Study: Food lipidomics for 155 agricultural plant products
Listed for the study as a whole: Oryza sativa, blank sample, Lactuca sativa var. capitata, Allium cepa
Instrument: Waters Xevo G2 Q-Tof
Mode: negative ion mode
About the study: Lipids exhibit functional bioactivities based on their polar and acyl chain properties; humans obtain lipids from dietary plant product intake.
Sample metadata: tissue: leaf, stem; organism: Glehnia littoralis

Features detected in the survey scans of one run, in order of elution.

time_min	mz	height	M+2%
7.01	1591.841	3.4e2	-
7.02	1445.947	4.7e2	-
7.02	299.200	8.4e2	-
7.02	1471.965	7.1e2	-
7.02	991.804	6.4e2	-
7.02	1028.791	5.2e2	-
7.02	1545.943	2.9e2	-
7.02	1533.940	2.0e2	-
7.04	219.845	6.6e2	-
7.04	199.802	4.3e2	-
7.04	123.058	2.3e2	-
7.04	795.611	7.5e2	-
7.04	148.049	2.7e2	-
7.04	159.972	2.4e2	-
7.04	963.767	2.3e2	-
7.05	1039.825	7.8e2	-
7.05	144.880	4.2e2	-
7.05	748.608	2.0e2	-
7.05	747.614	5.8e2	-
7.05	1469.950	5.6e2	-
7.05	762.597	3.4e2	-
7.05	908.456	2.2e2	-
7.05	1069.832	1.8e2	-
7.05	1054.804	4.6e2	-
7.05	669.452	2.8e2	-
7.05	124.054	2.7e2	-
7.06	673.478	8.3e2	-
7.06	1030.819	5.7e2	-
7.06	696.481	5.0e2	-
7.06	992.819	4.2e2	-
7.06	786.594	2.6e2	-
7.07	142.879	2.4e2	-
7.07	221.848	1.9e2	-
7.07	993.853	7.8e2	-
7.07	199.809	6.3e2	-
7.07	109.037	4.4e2	-
7.07	997.794	1.8e2	-
7.07	134.893	2.0e2	-
7.08	322.718	3.7e2	-
7.08	910.458	2.6e2	-
